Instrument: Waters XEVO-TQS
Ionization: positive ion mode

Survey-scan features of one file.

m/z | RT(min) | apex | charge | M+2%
167.761 | 2.22 | 1.3e8 | - | -
167.698 | 2.22 | 1.3e8 | - | -
149.993 | 2.22 | 1.3e8 | - | -
150.119 | 2.22 | 1.3e8 | - | -
149.867 | 2.22 | 1.3e8 | - | -
167.383 | 2.22 | 1.3e8 | - | -
149.804 | 2.22 | 1.3e8 | - | -
149.552 | 2.22 | 1.3e8 | - | -
149.741 | 2.22 | 1.3e8 | - | -
149.615 | 2.22 | 1.3e8 | - | -
149.678 | 2.22 | 1.3e8 | - | -
150.182 | 2.22 | 1.3e8 | - | -
168.328 | 2.22 | 1.3e8 | 2 | -
132.036 | 2.22 | 1.3e8 | - | -
131.973 | 2.22 | 1.3e8 | - | -
131.721 | 2.22 | 1.3e8 | - | -
131.910 | 2.22 | 1.3e8 | - | -
131.847 | 2.22 | 1.2e8 | - | -
149.489 | 2.22 | 1.2e8 | - | -
131.784 | 2.22 | 1.2e8 | - | -
132.099 | 2.22 | 1.2e8 | - | -
132.162 | 2.22 | 1.2e8 | - | -
131.658 | 2.22 | 1.2e8 | - | -
131.595 | 2.22 | 1.1e8 | - | -
149.426 | 2.22 | 1.1e8 | - | -
150.245 | 2.22 | 1.0e8 | - | -
131.532 | 2.22 | 1.0e8 | - | -
132.225 | 2.22 | 9.6e7 | - | -
131.469 | 2.22 | 8.5e7 | - | -
168.391 | 2.22 | 8.1e7 | 2 | -
149.363 | 2.22 | 7.7e7 | - | -
131.406 | 2.22 | 5.8e7 | - | -
132.288 | 2.22 | 5.7e7 | - | -
149.930 | 2.26 | 1.3e8 | - | -
150.056 | 2.26 | 1.3e8 | 2 | -
150.308 | 2.26 | 5.8e7 | 2 | -
170.785 | 2.29 | 4.7e7 | - | -
170.849 | 2.29 | 4.7e7 | - | -
170.975 | 2.32 | 4.9e7 | - | -
168.139 | 2.56 | 1.3e8 | - | -
167.887 | 2.56 | 1.3e8 | - | -
167.824 | 2.56 | 1.3e8 | - | -
167.761 | 2.56 | 1.3e8 | - | -
167.635 | 2.56 | 1.3e8 | - | -
167.509 | 2.59 | 1.3e8 | - | -
167.698 | 2.59 | 1.3e8 | - | -
167.446 | 2.62 | 1.3e8 | - | -
167.572 | 2.62 | 1.3e8 | - | -
168.202 | 2.66 | 1.3e8 | - | -
177.842 | 2.79 | 8.1e7 | 2 | -
177.905 | 2.79 | 8.0e7 | 2 | -
177.968 | 2.79 | 7.7e7 | - | -
178.031 | 2.79 | 7.5e7 | - | -
177.779 | 2.79 | 7.5e7 | - | -
178.157 | 2.79 | 7.2e7 | - | -
177.716 | 2.79 | 7.1e7 | - | -
178.094 | 2.79 | 7.0e7 | - | -
177.590 | 2.79 | 6.8e7 | - | -
177.653 | 2.79 | 6.7e7 | - | -
177.527 | 2.79 | 6.6e7 | - | -
177.464 | 2.79 | 5.6e7 | - | -
178.220 | 2.79 | 5.5e7 | - | -
177.401 | 2.79 | 4.7e7 | - | -
167.446 | 2.86 | 1.3e8 | - | -
168.265 | 3.03 | 1.3e8 | - | -
201.029 | 3.06 | 6.8e7 | - | -
200.903 | 3.06 | 6.8e7 | 2 | -
201.092 | 3.06 | 6.6e7 | - | -
200.840 | 3.06 | 6.5e7 | 2 | -
200.777 | 3.06 | 6.4e7 | - | -
200.714 | 3.06 | 6.3e7 | - | -
201.155 | 3.06 | 6.2e7 | 2 | -
201.218 | 3.06 | 5.0e7 | 2 | -
200.966 | 3.09 | 6.7e7 | - | -
200.651 | 3.09 | 5.8e7 | - | -
200.588 | 3.09 | 5.6e7 | - | -
200.525 | 3.09 | 5.5e7 | - | -
359.493 | 3.39 | 4.7e7 | - | -
304.173 | 3.59 | 1.3e8 | - | -
304.425 | 3.59 | 7.5e7 | 2 | -
304.488 | 3.59 | 4.8e7 | - | -
303.668 | 3.63 | 9.9e7 | - | -
360.564 | 3.76 | 1.2e8 | - | -
361.320 | 3.76 | 8.7e7 | - | -
361.509 | 3.76 | 4.7e7 | - | -
361.446 | 3.79 | 6.6e7 | - | -
167.635 | 3.93 | 1.3e8 | - | -
167.761 | 3.99 | 1.3e8 | - | -
167.950 | 4.03 | 1.3e8 | - | -
168.139 | 4.06 | 1.3e8 | - | -
167.698 | 4.26 | 1.3e8 | - | -
114.079 | 4.46 | 1.3e8 | - | -
114.016 | 4.46 | 1.3e8 | - | -
114.205 | 4.46 | 1.3e8 | - | -
114.268 | 4.46 | 1.3e8 | - | -
114.142 | 4.46 | 1.3e8 | - | -
114.331 | 4.46 | 1.3e8 | - | -
113.890 | 4.46 | 1.3e8 | - | -
113.827 | 4.46 | 1.3e8 | - | -
113.764 | 4.46 | 1.3e8 | - | -
113.638 | 4.46 | 1.3e8 | - | -
113.701 | 4.46 | 1.3e8 | - | -
113.449 | 4.46 | 1.3e8 | - | -
113.953 | 4.46 | 1.3e8 | - | -
113.512 | 4.46 | 1.3e8 | - | -
113.575 | 4.46 | 1.3e8 | - | -
113.386 | 4.46 | 1.3e8 | - | -
114.394 | 4.46 | 9.8e7 | - | -
114.961 | 4.46 | 9.7e7 | - | -
114.835 | 4.46 | 9.6e7 | - | -
115.024 | 4.46 | 9.3e7 | - | -
115.087 | 4.46 | 9.3e7 | - | -
114.898 | 4.46 | 9.2e7 | - | -
114.772 | 4.46 | 8.9e7 | - | -
115.150 | 4.46 | 8.6e7 | - | -
114.709 | 4.46 | 8.6e7 | - | -
114.646 | 4.46 | 8.2e7 | - | -
114.583 | 4.46 | 7.1e7 | - | -
114.520 | 4.46 | 6.6e7 | - | -
114.457 | 4.46 | 5.2e7 | - | -
113.323 | 4.46 | 4.8e7 | - | -
115.276 | 4.46 | 4.6e7 | - | -
115.213 | 4.50 | 7.0e7 | - | -
244.630 | 4.76 | 1.3e8 | - | -
244.693 | 4.76 | 1.3e8 | - | -
244.756 | 4.76 | 1.3e8 | - | -
244.819 | 4.76 | 1.3e8 | - | -
244.882 | 4.76 | 1.3e8 | - | -
244.945 | 4.76 | 1.3e8 | - | -
245.008 | 4.76 | 1.3e8 | 2 | -
245.071 | 4.76 | 1.3e8 | 2 | -
245.134 | 4.76 | 1.3e8 | 2 | -
245.197 | 4.76 | 1.3e8 | 2 | -
244.567 | 4.76 | 1.3e8 | - | -
244.504 | 4.76 | 1.3e8 | - | -
245.260 | 4.80 | 1.3e8 | 2 | -
244.441 | 4.80 | 1.3e8 | - | -
172.676 | 4.83 | 1.3e8 | - | -
172.928 | 4.83 | 1.3e8 | 2 | -
244.378 | 4.83 | 1.3e8 | - | -
172.424 | 4.83 | 1.3e8 | - | -
172.361 | 4.83 | 1.1e8 | - | -
245.449 | 4.83 | 7.2e7 | - | -
173.306 | 4.83 | 5.6e7 | - | -
245.954 | 4.83 | 5.4e7 | 2 | -
246.017 | 4.83 | 5.4e7 | 2 | -
246.143 | 4.83 | 4.9e7 | 2 | -
172.613 | 4.86 | 1.3e8 | - | -
172.991 | 4.86 | 1.3e8 | - | -
173.054 | 4.86 | 1.3e8 | - | -
172.865 | 4.86 | 1.3e8 | 2 | -
172.802 | 4.86 | 1.3e8 | - | -
172.739 | 4.86 | 1.3e8 | - | -
172.550 | 4.86 | 1.3e8 | - | -
173.117 | 4.86 | 1.3e8 | - | -
172.487 | 4.86 | 1.3e8 | - | -
245.323 | 4.86 | 1.3e8 | 2 | -
173.180 | 4.86 | 1.3e8 | 2 | -
245.386 | 4.86 | 1.1e8 | 2 | -
173.243 | 4.86 | 9.2e7 | 2 | -
266.557 | 4.86 | 5.8e7 | - | -
246.080 | 4.86 | 5.3e7 | 2 | -
266.809 | 4.90 | 7.0e7 | 2 | -
266.935 | 4.90 | 6.7e7 | 2 | -
266.746 | 4.90 | 6.6e7 | 2 | -
266.998 | 4.90 | 6.6e7 | 2 | -
266.872 | 4.90 | 6.5e7 | 2 | -
267.061 | 4.90 | 6.4e7 | - | -
266.683 | 4.90 | 6.3e7 | - | -
266.620 | 4.90 | 6.2e7 | - | -
267.124 | 4.90 | 6.0e7 | - | -
266.431 | 4.90 | 5.0e7 | - | -
267.187 | 4.90 | 4.9e7 | 2 | -
188.869 | 4.93 | 1.2e8 | 2 | -
188.995 | 4.93 | 1.2e8 | - | -
188.680 | 4.93 | 1.2e8 | - | -
188.302 | 4.93 | 5.5e7 | - | -
266.494 | 4.93 | 5.5e7 | - | -
244.315 | 4.93 | 5.0e7 | - | -
282.813 | 4.96 | 1.3e8 | 2 | -
282.750 | 4.96 | 1.3e8 | 2 | -
282.687 | 4.96 | 1.3e8 | - | -
282.876 | 4.96 | 1.3e8 | 2 | -
282.624 | 4.96 | 1.3e8 | - | -
283.065 | 4.96 | 1.3e8 | - | -
283.002 | 4.96 | 1.3e8 | - | -
282.939 | 4.96 | 1.3e8 | 2 | -
282.498 | 4.96 | 1.3e8 | - | -
282.561 | 4.96 | 1.3e8 | - | -
283.128 | 4.96 | 1.3e8 | - | -
282.435 | 4.96 | 1.3e8 | - | -
282.372 | 4.96 | 1.3e8 | - | -
188.932 | 4.96 | 1.2e8 | - | -
188.806 | 4.96 | 1.2e8 | 2 | -
188.743 | 4.96 | 1.2e8 | 2 | -
188.617 | 4.96 | 1.2e8 | - | -
189.058 | 4.96 | 1.2e8 | - | -
283.191 | 4.96 | 1.2e8 | 2 | -
188.554 | 4.96 | 1.1e8 | - | -
189.121 | 4.96 | 1.1e8 | - | -
